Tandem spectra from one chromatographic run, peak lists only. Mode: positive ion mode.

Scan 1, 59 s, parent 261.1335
{261.1310[999], 209.0683[194], 220.0590[173], 237.0671[130], 251.9734[119], 207.0446[115], 219.0547[88], 230.9050[84], 248.9371[84], 238.0611[62], 191.0653[58], 157.1083[54], 130.0837[53]}

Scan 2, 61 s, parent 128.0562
{105.0379[999], 96.0329[683], 126.0536[263], 115.0058[190], 117.0928[187], 99.0008[149], 92.9366[105]}

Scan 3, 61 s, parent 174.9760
{154.0805[999], 144.0249[945], 87.0315[906], 154.0562[882], 105.0382[843], 140.9626[703], 116.9766[632], 156.9626[578], 158.0035[539], 152.9503[460], 151.0262[421], 86.9366[312], 159.9769[304]}

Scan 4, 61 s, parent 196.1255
{176.9841[999], 133.0860[427], 170.0316[199], 141.0158[190], 192.9837[190], 156.9638[155], 169.1041[128], 152.0957[111], 181.0371[111], 180.0888[61], 139.8220[34]}

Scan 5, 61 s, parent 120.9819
{102.9714[999], 84.9593[664], 120.9805[552], 97.0320[356], 100.0295[356]}

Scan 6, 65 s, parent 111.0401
{98.5112[999], 99.5323[851], 99.0115[290], 79.0212[201], 89.5077[192], 107.5174[126], 108.6779[51]}

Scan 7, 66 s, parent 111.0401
{97.0253[999], 79.0184[745], 102.9491[201], 104.9625[149]}

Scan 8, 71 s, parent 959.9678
{959.9595[999], 157.0870[395], 466.8344[302], 958.0080[274], 644.7119[248], 713.9161[226], 730.3400[198], 596.7592[138], 678.6978[138], 520.7831[135], 772.8259[135], 950.1143[133], 546.9489[87], 766.6481[68], 923.0005[59], 691.9554[56], 663.6811[51], 769.9590[40]}

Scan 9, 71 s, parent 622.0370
{622.0334[999], 540.0049[122], 375.8140[97], 379.1376[89], 254.9320[82], 536.4265[77], 478.0356[70], 288.9412[66], 246.0838[65], 587.7792[65], 340.8407[62], 464.8911[62], 248.9856[60], 269.9381[60], 396.0499[60], 393.9855[59], 211.8994[57], 422.8958[57], 255.1367[54], 546.7797[53], 442.9184[52], 409.0149[50], 410.7467[49], 247.9319[43], 351.9595[43], 464.8531[41], 191.9718[39], 246.9238[38], 604.8966[31], 558.0176[23], 595.9116[16]}

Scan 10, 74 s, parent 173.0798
{173.0790[999], 154.0602[208], 114.0886[170], 156.9613[160], 156.1351[137], 131.9284[39], 157.9980[23]}

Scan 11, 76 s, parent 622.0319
{622.0306[999], 540.0115[257], 373.9638[235], 229.9280[204], 393.9814[195], 330.0158[174], 439.8464[172], 488.9326[162], 558.0179[145], 248.9296[139], 580.7576[137], 411.9824[125], 540.0480[122], 274.9343[120], 269.9330[118], 576.7640[118], 412.9649[116], 416.9493[106], 528.9125[98], 435.1294[85], 350.0291[79], 493.6968[77], 558.2168[77], 585.7715[77], 593.8345[77], 247.9449[71], 309.9686[69]}

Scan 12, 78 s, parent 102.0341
{88.0232[999], 97.0313[809], 84.9621[440]}

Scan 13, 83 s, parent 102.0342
{89.0253[999], 84.9595[747], 88.0266[733], 84.9545[582], 90.8972[86]}

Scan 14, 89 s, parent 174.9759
{174.9762[999], 156.9683[552], 146.0788[182], 138.9536[158], 154.0577[151], 120.9556[146], 128.1127[114], 129.9794[100]}

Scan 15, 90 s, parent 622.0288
{622.0278[999], 540.0126[133], 475.9854[101], 312.0223[83], 415.7739[72], 231.9041[68], 465.8741[67], 350.9465[63], 428.8622[59], 309.9691[58], 350.8784[57], 359.8651[55], 376.7652[54], 310.9322[52], 229.9230[48], 463.0396[48], 455.9955[47], 204.9730[46], 506.8015[46], 449.2881[43], 478.0031[43], 182.9674[40], 248.9219[40], 329.9613[40], 316.9468[38], 292.9245[35], 499.3694[35], 582.9080[34], 458.0036[31], 331.9731[30], 602.0220[29], 354.9472[26], 224.9684[24], 558.7692[23], 430.7147[17], 396.9606[14]}

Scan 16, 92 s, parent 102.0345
{97.0289[999], 84.9590[864], 79.0165[718]}

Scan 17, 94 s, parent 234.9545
{234.9507[999], 198.9286[883], 219.1094[578], 149.9897[326], 207.0289[301], 181.0336[55]}

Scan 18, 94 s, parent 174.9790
{125.0003[999], 132.0467[911], 154.0615[904], 111.0782[612], 106.9933[585], 138.9662[523], 115.0416[510]}

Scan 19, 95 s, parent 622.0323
{622.0300[999], 393.9735[157], 404.8268[120], 453.7944[111], 364.0396[110], 464.8764[102], 477.9917[97], 475.8314[81], 263.9390[75], 400.3610[74], 292.9138[73], 354.8120[72], 505.8184[71], 540.0070[69], 375.9657[68], 401.3488[63], 413.9808[60], 267.9590[53], 609.0490[48], 520.0096[44], 482.8716[25]}

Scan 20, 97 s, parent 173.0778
{173.0810[999], 133.9787[154], 142.9828[145], 152.9556[137], 149.9398[131], 155.0710[71], 95.0834[14]}

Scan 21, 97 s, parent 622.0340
{622.0269[999], 539.9962[170], 558.0310[82], 428.8388[80], 270.9191[72], 438.8356[65], 475.9819[62], 547.3668[62], 560.7520[57], 187.9485[55], 248.9178[54], 353.9657[54], 304.8493[53], 466.8639[53], 247.9231[52], 213.1396[50], 269.9438[50], 252.9402[48], 533.1351[43], 506.2967[43], 576.7719[43], 310.0146[39], 446.8741[38], 337.1021[34], 226.1104[34], 393.9716[33], 395.9614[28], 587.0034[28], 289.9518[15]}

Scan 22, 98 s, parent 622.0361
{622.0320[999], 288.9435[110], 529.2877[110], 483.7424[105], 437.8070[101], 189.9716[92], 234.9453[91], 477.9976[91], 540.0381[90], 393.9744[83], 287.9519[78], 498.8308[78], 527.1387[78], 420.1640[76], 415.9667[70], 413.9777[62], 274.9337[59], 332.9562[57], 391.9783[57], 370.9575[55], 439.8650[51], 619.4504[45], 614.7950[44], 559.0139[43], 453.7951[42], 471.1135[17]}

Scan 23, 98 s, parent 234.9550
{234.9542[999], 198.9286[429], 193.9460[307], 219.0599[267], 188.0736[220], 204.0576[202], 224.9835[170]}

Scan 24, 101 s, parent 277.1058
{277.1025[999], 234.9499[398], 266.9500[317], 275.1583[202], 212.9135[198], 207.0572[196], 254.9621[192], 230.9302[183], 217.9262[172], 236.9570[172], 259.1255[155], 260.0225[144], 221.0055[127]}

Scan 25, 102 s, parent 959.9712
{959.9760[999], 957.9775[236], 258.9720[200], 419.9099[159], 740.1202[159], 332.9091[132], 433.0433[132], 820.6761[128], 830.6508[123], 507.5221[119], 700.7416[119], 480.4967[117], 883.6478[115], 958.0271[85], 918.1776[65], 657.9868[63], 696.7109[40], 929.6860[31]}

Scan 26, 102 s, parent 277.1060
{277.1075[999], 194.9084[376], 257.2463[266], 237.0619[217], 251.1519[200], 135.0088[177], 171.0306[161], 249.9471[131], 199.9296[126], 234.9567[122], 252.9751[122], 259.1055[120], 266.9172[105], 173.1598[100], 212.9146[85], 253.9620[80], 248.9359[62], 212.9480[61], 251.0841[57], 272.0419[39]}

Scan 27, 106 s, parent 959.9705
{959.9698[999], 485.9085[262], 862.8669[162], 940.9999[157], 330.9731[153], 950.0004[142], 608.8743[122], 491.5389[118], 886.6409[105], 531.7463[96], 958.2166[57], 844.9242[42]}

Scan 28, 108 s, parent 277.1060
{236.9451[999], 242.9359[979], 194.9125[897], 260.9314[857], 248.9509[524], 184.1293[323], 230.9283[323], 259.0481[182]}

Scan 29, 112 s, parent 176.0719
{176.0701[999], 156.9701[138], 97.9681[72], 158.9696[66], 159.0624[65], 140.9574[55], 125.0041[50], 157.9616[45], 154.0797[30]}

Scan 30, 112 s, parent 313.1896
{313.1925[999], 145.0856[478], 133.0878[408], 90.9457[255], 101.0600[230], 132.1033[225], 244.8781[223], 261.8768[207], 248.1785[198], 225.1073[185], 253.0045[180], 269.1669[180], 102.0704[151], 294.1734[151], 207.1524[140]}

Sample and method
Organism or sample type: Homo sapiens
Acquired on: maXis
Preparation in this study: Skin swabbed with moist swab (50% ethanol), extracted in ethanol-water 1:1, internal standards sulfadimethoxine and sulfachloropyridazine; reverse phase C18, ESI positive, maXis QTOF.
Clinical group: healthy
Extract: ethanol-water 1:1
Method: C18 reverse phase, ESI positive, maXis
Material: facial skin swab
Dataset: Shiseido skin samples
Keywords: skin, beauty products
